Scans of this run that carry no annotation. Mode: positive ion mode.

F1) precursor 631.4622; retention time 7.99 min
281.116 (I=22)
295.152 (I=32)
305.245 (I=23)
327.234 (I=60)
328.226 (I=45)
329.233 (I=26)
351.239 (I=23)
362.919 (I=27)
371.244 (I=32)
377.250 (I=20)
389.259 (I=22)
430.889 (I=49)
589.399 (I=25)
594.071 (I=23)
617.233 (I=24)
627.935 (I=34)
628.773 (I=25)
631.465 (I=100)

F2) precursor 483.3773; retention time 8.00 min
223.151 (I=14)
241.133 (I=15)
310.241 (I=14)
343.261 (I=14)
387.842 (I=24)
404.035 (I=21)
410.946 (I=19)
412.201 (I=13)
412.290 (I=14)
415.311 (I=10)
418.334 (I=15)
436.337 (I=15)
442.307 (I=14)
481.261 (I=28)
481.305 (I=17)
481.362 (I=95)
481.795 (I=16)
483.380 (I=100)

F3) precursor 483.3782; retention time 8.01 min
158.967 (I=15)
161.893 (I=18)
243.152 (I=16)
278.197 (I=14)
315.225 (I=15)
321.329 (I=14)
344.864 (I=16)
349.265 (I=16)
350.273 (I=16)
369.195 (I=18)
373.245 (I=15)
384.225 (I=16)
436.287 (I=22)
461.390 (I=15)
480.397 (I=17)
481.292 (I=45)
481.360 (I=65)
483.382 (I=100)

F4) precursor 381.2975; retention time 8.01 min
107.971 (I=14)
111.961 (I=6)
145.105 (I=12)
167.021 (I=12)
180.020 (I=8)
204.987 (I=13)
243.966 (I=9)
315.224 (I=15)
319.295 (I=7)
321.325 (I=15)
328.720 (I=7)
334.185 (I=10)
339.188 (I=7)
340.187 (I=11)
359.063 (I=7)
377.343 (I=9)
379.310 (I=11)
381.299 (I=100)

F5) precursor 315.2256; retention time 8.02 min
96.092 (I=9)
98.952 (I=13)
130.857 (I=7)
132.126 (I=10)
261.840 (I=10)
271.259 (I=12)
272.263 (I=16)
273.265 (I=11)
275.782 (I=9)
311.926 (I=10)
313.690 (I=6)
315.226 (I=100)

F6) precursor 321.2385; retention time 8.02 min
185.156 (I=16)
195.021 (I=2)
221.157 (I=18)
223.204 (I=22)
247.247 (I=18)
299.893 (I=18)
305.290 (I=19)
319.139 (I=16)
319.171 (I=19)
319.227 (I=34)
321.239 (I=100)

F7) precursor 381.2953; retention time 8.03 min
129.065 (I=4)
147.055 (I=7)
275.993 (I=7)
315.222 (I=18)
315.992 (I=8)
316.234 (I=10)
320.958 (I=3)
339.188 (I=8)
343.165 (I=4)
357.168 (I=7)
379.294 (I=6)
381.298 (I=100)

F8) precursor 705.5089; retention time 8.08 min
151.043 (I=7)
158.965 (I=7)
294.929 (I=7)
362.921 (I=12)
436.175 (I=7)
471.340 (I=7)
500.272 (I=8)
543.813 (I=9)
587.414 (I=7)
631.305 (I=7)
634.906 (I=7)
671.914 (I=6)
683.005 (I=8)
685.092 (I=18)
686.086 (I=9)
703.389 (I=8)
703.494 (I=7)
705.508 (I=100)

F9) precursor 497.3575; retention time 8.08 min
142.943 (I=23)
226.954 (I=41)
227.963 (I=25)
237.138 (I=23)
315.223 (I=26)
336.294 (I=28)
362.930 (I=44)
381.273 (I=100)
382.215 (I=26)
423.274 (I=33)
427.308 (I=25)
455.128 (I=23)
456.206 (I=25)
457.115 (I=29)
459.562 (I=26)
466.316 (I=73)
466.827 (I=23)
497.362 (I=53)

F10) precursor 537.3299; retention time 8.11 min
174.984 (I=14)
301.308 (I=7)
377.854 (I=11)
414.674 (I=19)
447.289 (I=17)
453.780 (I=15)
464.409 (I=16)
467.218 (I=11)
500.250 (I=14)
503.822 (I=23)
504.796 (I=22)
526.324 (I=17)
527.347 (I=9)
534.152 (I=15)
534.414 (I=18)
535.289 (I=18)
535.809 (I=23)
537.331 (I=100)

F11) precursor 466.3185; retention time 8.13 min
135.001 (I=5)
193.955 (I=4)
239.079 (I=4)
239.153 (I=4)
247.278 (I=6)
327.221 (I=5)
330.303 (I=5)
353.248 (I=4)
354.229 (I=3)
359.674 (I=5)
387.223 (I=3)
388.274 (I=5)
390.375 (I=5)
399.236 (I=3)
463.205 (I=4)
463.303 (I=4)
463.396 (I=4)
466.318 (I=100)

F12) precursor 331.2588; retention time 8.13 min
247.247 (I=23)
327.974 (I=15)
328.194 (I=19)
328.688 (I=10)
329.231 (I=34)
331.256 (I=100)

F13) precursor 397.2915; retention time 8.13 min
131.040 (I=3)
248.209 (I=13)
287.138 (I=16)
309.219 (I=16)
327.229 (I=32)
354.285 (I=20)
368.366 (I=15)
369.207 (I=20)
369.364 (I=13)
395.179 (I=18)
395.209 (I=24)
395.270 (I=17)
395.326 (I=15)
395.361 (I=22)
397.293 (I=100)

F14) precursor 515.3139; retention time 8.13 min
133.105 (I=32)
312.288 (I=17)
350.266 (I=26)
362.234 (I=22)
380.940 (I=21)
383.217 (I=18)
389.255 (I=22)
397.231 (I=23)
404.448 (I=20)
416.285 (I=17)
429.277 (I=23)
449.215 (I=22)
504.841 (I=22)
512.287 (I=22)
512.332 (I=20)
513.326 (I=20)
513.335 (I=25)
515.319 (I=100)

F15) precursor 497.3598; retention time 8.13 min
158.956 (I=31)
226.957 (I=30)
240.919 (I=28)
249.141 (I=27)
286.207 (I=32)
294.711 (I=26)
304.175 (I=31)
315.374 (I=28)
361.829 (I=28)
362.901 (I=24)
381.273 (I=43)
382.287 (I=25)
385.233 (I=30)
439.321 (I=45)
475.302 (I=28)
478.414 (I=28)
494.312 (I=30)
497.360 (I=100)

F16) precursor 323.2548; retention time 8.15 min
305.151 (I=50)
321.157 (I=26)
321.215 (I=27)
323.254 (I=100)

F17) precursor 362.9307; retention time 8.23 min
129.117 (I=40)
150.181 (I=25)
158.970 (I=23)
226.950 (I=100)
239.199 (I=28)
250.151 (I=24)
273.250 (I=20)
277.281 (I=26)
320.270 (I=25)
348.175 (I=18)
361.208 (I=44)
361.246 (I=30)
361.307 (I=14)

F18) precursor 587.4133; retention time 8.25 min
142.938 (I=25)
239.085 (I=26)
239.106 (I=31)
243.124 (I=27)
265.119 (I=33)
265.864 (I=30)
269.270 (I=26)
282.311 (I=26)
341.177 (I=24)
377.274 (I=26)
393.203 (I=25)
431.875 (I=28)
447.116 (I=28)
467.393 (I=34)
518.808 (I=24)
564.597 (I=28)
584.033 (I=26)
587.417 (I=100)

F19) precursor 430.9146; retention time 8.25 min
129.058 (I=23)
158.963 (I=17)
215.248 (I=16)
226.951 (I=100)
228.961 (I=21)
319.853 (I=7)
321.668 (I=12)
362.931 (I=11)
388.858 (I=16)
429.178 (I=20)
429.291 (I=19)
429.339 (I=13)
429.393 (I=19)

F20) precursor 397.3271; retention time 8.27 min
123.109 (I=11)
212.010 (I=8)
229.197 (I=11)
229.236 (I=2)
285.175 (I=3)
314.201 (I=11)
326.285 (I=11)
329.235 (I=9)
329.258 (I=14)
330.257 (I=11)
350.020 (I=12)
354.173 (I=6)
355.410 (I=4)
386.425 (I=9)
395.203 (I=2)
395.234 (I=3)
397.330 (I=100)

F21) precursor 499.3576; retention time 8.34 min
154.826 (I=14)
158.965 (I=19)
184.878 (I=18)
226.949 (I=90)
274.238 (I=13)
294.935 (I=19)
362.924 (I=32)
439.328 (I=19)
440.313 (I=15)
480.306 (I=17)
489.448 (I=16)
495.326 (I=20)
495.842 (I=91)
495.915 (I=14)
496.341 (I=100)
496.844 (I=96)
497.354 (I=28)
499.355 (I=53)

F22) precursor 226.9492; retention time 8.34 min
90.982 (I=21)
158.964 (I=100)
173.204 (I=27)
198.099 (I=21)

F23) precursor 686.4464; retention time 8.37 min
112.886 (I=18)
137.140 (I=11)
263.136 (I=10)
263.256 (I=10)
350.352 (I=13)
484.691 (I=10)
574.186 (I=11)
589.800 (I=12)
638.674 (I=11)
645.568 (I=10)
651.427 (I=11)
651.920 (I=11)
655.844 (I=11)
668.669 (I=10)
683.636 (I=11)
684.444 (I=18)
684.931 (I=11)
686.447 (I=100)

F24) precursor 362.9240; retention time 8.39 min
90.980 (I=26)
154.950 (I=13)
158.962 (I=100)
161.087 (I=8)
226.952 (I=50)
293.128 (I=27)
296.186 (I=22)
317.207 (I=38)
360.328 (I=22)

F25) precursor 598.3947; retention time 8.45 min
126.064 (I=7)
162.946 (I=9)
265.184 (I=7)
297.321 (I=7)
322.869 (I=7)
333.189 (I=8)
336.737 (I=8)
430.923 (I=9)
465.211 (I=11)
465.255 (I=9)
509.421 (I=7)
527.179 (I=8)
527.280 (I=8)
542.344 (I=8)
579.737 (I=7)
587.396 (I=8)
587.908 (I=7)
598.398 (I=100)

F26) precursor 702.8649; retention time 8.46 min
158.964 (I=100)
226.948 (I=57)
294.937 (I=43)
294.964 (I=34)
430.924 (I=48)
432.919 (I=56)
498.904 (I=54)
518.841 (I=45)
566.882 (I=42)
628.210 (I=33)
634.888 (I=32)
664.255 (I=34)
687.205 (I=46)
695.437 (I=39)
699.450 (I=47)
699.493 (I=50)
699.950 (I=40)
700.491 (I=37)

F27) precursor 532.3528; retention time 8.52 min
158.964 (I=8)
226.955 (I=12)
279.227 (I=8)
293.885 (I=8)
294.787 (I=7)
466.325 (I=7)
513.253 (I=8)
521.365 (I=7)
529.320 (I=7)
529.377 (I=13)
529.431 (I=8)
529.480 (I=8)
529.884 (I=9)
530.204 (I=7)
530.369 (I=12)
530.415 (I=7)
530.667 (I=16)
532.356 (I=100)

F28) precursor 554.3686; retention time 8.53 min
157.990 (I=15)
277.129 (I=15)
298.155 (I=14)
303.184 (I=17)
339.038 (I=15)
425.316 (I=14)
441.349 (I=17)
486.261 (I=15)
516.355 (I=21)
521.551 (I=12)
524.363 (I=100)
524.860 (I=32)
525.161 (I=20)
543.365 (I=16)
551.402 (I=13)
551.881 (I=17)
552.482 (I=15)
554.374 (I=84)

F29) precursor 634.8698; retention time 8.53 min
158.965 (I=39)
159.965 (I=21)
225.996 (I=25)
294.934 (I=23)
311.301 (I=20)
355.261 (I=26)
362.927 (I=47)
363.918 (I=24)
363.945 (I=27)
430.913 (I=100)
480.371 (I=24)
498.912 (I=47)
566.929 (I=24)
609.682 (I=28)
610.719 (I=24)
614.443 (I=28)
631.407 (I=26)
632.823 (I=26)

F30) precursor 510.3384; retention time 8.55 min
142.995 (I=98)
185.137 (I=100)
197.869 (I=55)
214.153 (I=84)
226.951 (I=65)
231.193 (I=69)
233.188 (I=60)
243.167 (I=86)
377.301 (I=78)
397.239 (I=72)
398.212 (I=71)
412.921 (I=62)
435.265 (I=64)
443.895 (I=62)
500.348 (I=64)
506.130 (I=64)
507.329 (I=76)
508.021 (I=76)

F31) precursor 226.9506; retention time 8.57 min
92.037 (I=71)
158.960 (I=100)
159.969 (I=42)
161.034 (I=52)
181.087 (I=16)
201.048 (I=50)
208.148 (I=50)
225.104 (I=58)

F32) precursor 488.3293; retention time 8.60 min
216.925 (I=13)
226.953 (I=12)
230.927 (I=12)
238.224 (I=11)
241.040 (I=16)
322.100 (I=13)
326.211 (I=12)
346.766 (I=4)
405.782 (I=8)
425.370 (I=10)
429.658 (I=12)
431.367 (I=8)
450.233 (I=9)
481.987 (I=5)
485.345 (I=12)
486.358 (I=13)
486.762 (I=12)
488.331 (I=100)

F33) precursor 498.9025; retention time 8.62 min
158.965 (I=22)
188.183 (I=27)
226.952 (I=100)
227.955 (I=27)
228.959 (I=23)
294.937 (I=41)
315.187 (I=18)
332.230 (I=19)
362.925 (I=24)
363.216 (I=18)
388.848 (I=26)
430.912 (I=38)
431.073 (I=18)
431.904 (I=18)
432.227 (I=20)
439.319 (I=15)
466.819 (I=19)
497.357 (I=57)

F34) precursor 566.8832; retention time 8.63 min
127.114 (I=20)
158.967 (I=39)
226.951 (I=79)
235.095 (I=20)
237.215 (I=18)
283.246 (I=20)
284.705 (I=21)
294.932 (I=24)
362.932 (I=100)
364.940 (I=24)
429.327 (I=19)
430.915 (I=46)
471.717 (I=27)
501.578 (I=20)
526.215 (I=26)
564.448 (I=23)
565.345 (I=23)
565.378 (I=25)

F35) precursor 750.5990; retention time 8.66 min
189.019 (I=11)
226.949 (I=20)
302.155 (I=13)
317.768 (I=9)
351.030 (I=9)
360.324 (I=13)
413.266 (I=100)
414.268 (I=24)
415.276 (I=12)
546.230 (I=10)
634.902 (I=12)
685.401 (I=9)
695.043 (I=12)
702.793 (I=14)
720.884 (I=14)
726.474 (I=9)
729.143 (I=15)
747.470 (I=10)

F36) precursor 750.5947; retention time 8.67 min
158.974 (I=28)
200.955 (I=21)
226.950 (I=33)
235.162 (I=23)
241.213 (I=27)
243.988 (I=26)
275.039 (I=31)
327.153 (I=26)
386.077 (I=20)
413.265 (I=100)
414.275 (I=78)
415.303 (I=22)
485.353 (I=24)
662.922 (I=26)
669.364 (I=25)
680.766 (I=32)
709.361 (I=22)
726.490 (I=23)

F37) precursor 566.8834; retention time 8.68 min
84.864 (I=18)
158.962 (I=25)
210.789 (I=18)
226.955 (I=100)
249.012 (I=19)
294.937 (I=21)
362.930 (I=79)
363.925 (I=32)
430.916 (I=78)
441.324 (I=19)
498.454 (I=19)
498.891 (I=27)
531.355 (I=19)
533.362 (I=26)
549.561 (I=17)
563.482 (I=27)
563.530 (I=27)
564.347 (I=19)

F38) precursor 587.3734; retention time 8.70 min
130.159 (I=12)
135.050 (I=13)
205.900 (I=11)
253.289 (I=12)
310.326 (I=11)
313.176 (I=15)
431.743 (I=14)
434.892 (I=10)
453.185 (I=12)
517.255 (I=11)
553.300 (I=15)
553.382 (I=94)
553.883 (I=100)
554.246 (I=11)
554.384 (I=19)
554.895 (I=18)
566.647 (I=13)
585.432 (I=13)

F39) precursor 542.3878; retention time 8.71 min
115.108 (I=21)
160.055 (I=25)
173.153 (I=36)
175.129 (I=21)
185.132 (I=49)
214.153 (I=100)
231.196 (I=21)
243.172 (I=34)
244.174 (I=24)
268.960 (I=22)
272.200 (I=31)
289.235 (I=24)
331.218 (I=23)
371.249 (I=23)
403.203 (I=25)
429.287 (I=23)
487.316 (I=22)
540.393 (I=22)

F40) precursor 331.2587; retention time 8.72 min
98.986 (I=32)
182.203 (I=22)
232.802 (I=27)
310.111 (I=15)
311.824 (I=21)
329.207 (I=26)
331.256 (I=100)

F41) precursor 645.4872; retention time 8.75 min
90.974 (I=6)
158.961 (I=5)
197.108 (I=6)
207.072 (I=7)
226.939 (I=5)
308.295 (I=7)
331.178 (I=6)
364.928 (I=6)
430.916 (I=6)
437.880 (I=7)
544.784 (I=6)
613.455 (I=5)
620.693 (I=6)
621.417 (I=6)
625.567 (I=5)
638.823 (I=6)
641.926 (I=6)
645.488 (I=100)

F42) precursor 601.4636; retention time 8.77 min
219.196 (I=7)
226.953 (I=25)
226.984 (I=9)
262.139 (I=10)
277.136 (I=7)
291.090 (I=7)
328.966 (I=7)
362.929 (I=12)
413.269 (I=7)
430.926 (I=11)
489.892 (I=8)
490.161 (I=8)
529.952 (I=8)
582.298 (I=10)
592.055 (I=9)
598.883 (I=7)
599.383 (I=9)
601.464 (I=100)

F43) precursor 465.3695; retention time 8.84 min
190.140 (I=17)
193.119 (I=19)
226.955 (I=34)
261.109 (I=18)
283.179 (I=24)
327.013 (I=18)
340.010 (I=21)
362.924 (I=15)
385.190 (I=25)
414.731 (I=16)
433.917 (I=17)
447.392 (I=19)
458.348 (I=12)
462.109 (I=21)
462.281 (I=24)
463.334 (I=17)
463.381 (I=23)
465.371 (I=100)

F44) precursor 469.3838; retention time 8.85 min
112.100 (I=5)
212.126 (I=9)
217.209 (I=13)
293.053 (I=11)
296.025 (I=1)
301.211 (I=8)
390.029 (I=9)
461.668 (I=7)
463.222 (I=5)
466.358 (I=7)
467.372 (I=20)
469.384 (I=100)

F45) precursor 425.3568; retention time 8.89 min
212.207 (I=15)
286.989 (I=11)
288.153 (I=11)
289.188 (I=10)
297.766 (I=7)
310.876 (I=14)
357.123 (I=10)
417.894 (I=10)
421.702 (I=6)
422.087 (I=6)
422.332 (I=10)
423.237 (I=6)
423.314 (I=13)
425.358 (I=100)

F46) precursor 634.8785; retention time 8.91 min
158.962 (I=23)
226.952 (I=30)
231.907 (I=10)
245.098 (I=9)
294.940 (I=13)
301.221 (I=10)
312.932 (I=9)
362.923 (I=100)
399.396 (I=11)
430.912 (I=63)
431.913 (I=19)
498.902 (I=16)
499.903 (I=10)
565.487 (I=11)
631.405 (I=9)
632.466 (I=15)
632.530 (I=9)
633.163 (I=11)

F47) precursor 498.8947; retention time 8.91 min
90.973 (I=8)
149.917 (I=11)
199.029 (I=7)
225.081 (I=11)
226.950 (I=100)
227.954 (I=8)
283.125 (I=7)
294.939 (I=10)
299.001 (I=9)
341.221 (I=9)
362.925 (I=53)
386.843 (I=9)
389.408 (I=10)
429.281 (I=7)
442.294 (I=7)
454.838 (I=8)
479.411 (I=8)
498.902 (I=7)

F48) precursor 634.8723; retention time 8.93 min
145.112 (I=14)
158.965 (I=39)
192.842 (I=12)
226.950 (I=45)
231.935 (I=17)
239.082 (I=12)
269.029 (I=11)
362.931 (I=100)
430.919 (I=53)
498.900 (I=13)
515.301 (I=13)
549.384 (I=12)
588.371 (I=11)
621.359 (I=14)
631.396 (I=12)
631.631 (I=12)
632.615 (I=18)
633.136 (I=14)

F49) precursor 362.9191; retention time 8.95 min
129.991 (I=7)
156.012 (I=7)
156.985 (I=10)
158.965 (I=36)
226.953 (I=100)
227.188 (I=6)
227.960 (I=17)
290.707 (I=14)
297.197 (I=15)
301.225 (I=8)
360.305 (I=8)
360.811 (I=7)
361.087 (I=2)
361.295 (I=10)
361.325 (I=16)

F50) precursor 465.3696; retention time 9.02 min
202.866 (I=7)
226.963 (I=9)
270.084 (I=8)
273.029 (I=11)
275.795 (I=5)
282.783 (I=9)
305.200 (I=5)
331.186 (I=5)
338.158 (I=4)
373.233 (I=9)
380.039 (I=6)
418.289 (I=5)
427.395 (I=11)
444.540 (I=9)
463.303 (I=5)
463.346 (I=4)
463.402 (I=6)
465.369 (I=100)

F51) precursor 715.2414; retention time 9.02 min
142.936 (I=22)
158.966 (I=20)
164.920 (I=100)
232.914 (I=33)
300.895 (I=57)
320.865 (I=25)
362.923 (I=16)
446.877 (I=24)
561.381 (I=17)
579.268 (I=35)
643.531 (I=19)
647.249 (I=67)
649.284 (I=17)
667.732 (I=26)
701.237 (I=29)
711.456 (I=21)
712.449 (I=25)
715.231 (I=27)

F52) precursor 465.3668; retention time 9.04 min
128.950 (I=6)
172.124 (I=5)
214.262 (I=10)
226.954 (I=8)
279.902 (I=4)
285.013 (I=2)
327.030 (I=6)
350.043 (I=7)
375.332 (I=6)
422.404 (I=1)
448.068 (I=7)
463.269 (I=5)
465.368 (I=100)

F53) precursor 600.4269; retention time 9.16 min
158.966 (I=43)
173.152 (I=58)
214.156 (I=100)
226.951 (I=100)
231.193 (I=51)
243.180 (I=44)
272.191 (I=48)
289.236 (I=48)
347.856 (I=52)
359.278 (I=46)
371.243 (I=84)
429.290 (I=49)
469.087 (I=53)
502.331 (I=55)
567.865 (I=54)
598.479 (I=53)
598.542 (I=44)
598.888 (I=58)

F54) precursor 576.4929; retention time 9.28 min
164.919 (I=28)
190.989 (I=33)
210.928 (I=28)
275.161 (I=19)
371.160 (I=24)
438.169 (I=24)
439.152 (I=21)
446.738 (I=23)
543.415 (I=23)
559.135 (I=24)
560.543 (I=18)
565.563 (I=22)
570.682 (I=18)
573.394 (I=37)
574.377 (I=21)
574.456 (I=39)
574.509 (I=20)
576.494 (I=100)

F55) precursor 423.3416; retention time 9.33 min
175.179 (I=4)
216.918 (I=29)
226.959 (I=40)
354.802 (I=40)
357.142 (I=26)
359.142 (I=43)
413.920 (I=22)
417.500 (I=32)
421.220 (I=25)
421.327 (I=27)
423.341 (I=100)

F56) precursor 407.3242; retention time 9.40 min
133.988 (I=18)
207.107 (I=25)
208.062 (I=26)
226.961 (I=24)
270.982 (I=25)
294.954 (I=15)
341.248 (I=32)
360.316 (I=16)
363.983 (I=5)
368.401 (I=15)
386.825 (I=21)
405.165 (I=18)
405.227 (I=33)
405.345 (I=22)
407.328 (I=100)

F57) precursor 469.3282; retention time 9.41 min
200.955 (I=14)
321.240 (I=27)
336.938 (I=28)
381.204 (I=14)
411.229 (I=19)
430.454 (I=4)
438.290 (I=29)
464.290 (I=9)
464.453 (I=20)
467.232 (I=24)
467.383 (I=28)
467.796 (I=42)
469.329 (I=100)

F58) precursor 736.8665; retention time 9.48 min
226.953 (I=100)
227.957 (I=24)
301.066 (I=23)
309.989 (I=20)
362.922 (I=52)
369.215 (I=23)
430.903 (I=28)
471.345 (I=23)
566.884 (I=30)
659.478 (I=24)
688.447 (I=25)
701.939 (I=29)
705.958 (I=33)
711.452 (I=21)
716.552 (I=28)
733.464 (I=73)
733.980 (I=27)
735.342 (I=23)

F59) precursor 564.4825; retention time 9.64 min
155.019 (I=21)
159.967 (I=22)
220.953 (I=21)
226.952 (I=89)
294.940 (I=67)
296.946 (I=22)
310.171 (I=22)
319.846 (I=21)
359.126 (I=25)
362.926 (I=100)
363.932 (I=38)
430.746 (I=23)
430.849 (I=21)
430.913 (I=72)
521.368 (I=26)
561.037 (I=26)
562.428 (I=22)
562.486 (I=62)

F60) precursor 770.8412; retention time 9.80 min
158.963 (I=56)
163.831 (I=20)
226.950 (I=67)
362.926 (I=50)
430.914 (I=40)
449.189 (I=18)
498.901 (I=100)
499.893 (I=21)
500.918 (I=25)
566.881 (I=62)
567.893 (I=22)
568.909 (I=22)
634.867 (I=63)
698.477 (I=24)
698.983 (I=22)
702.877 (I=25)
748.182 (I=20)
768.598 (I=33)

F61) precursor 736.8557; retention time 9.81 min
158.961 (I=43)
226.950 (I=78)
362.927 (I=67)
427.333 (I=29)
635.889 (I=30)
670.341 (I=28)
677.637 (I=30)
698.989 (I=86)
699.490 (I=100)
700.000 (I=32)
702.982 (I=29)
709.949 (I=38)
716.796 (I=31)
720.456 (I=32)
732.644 (I=28)
733.464 (I=30)
734.712 (I=30)
734.779 (I=29)

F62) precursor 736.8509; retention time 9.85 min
135.039 (I=25)
158.968 (I=50)
226.953 (I=100)
296.930 (I=29)
299.204 (I=23)
362.933 (I=48)
390.336 (I=26)
430.914 (I=42)
498.900 (I=25)
566.895 (I=41)
634.868 (I=31)
698.498 (I=48)
698.981 (I=37)
699.491 (I=48)
706.630 (I=27)
718.008 (I=25)
722.960 (I=24)
732.258 (I=25)

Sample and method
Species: Homo sapiens
Acquired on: maXis
Preparation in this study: Skin swabs extracted in 50% ethanol, analysed by LC-MS/MS on a Bruker maXis qTOF.
Material: facial skin swab
Time: day 10
Dataset: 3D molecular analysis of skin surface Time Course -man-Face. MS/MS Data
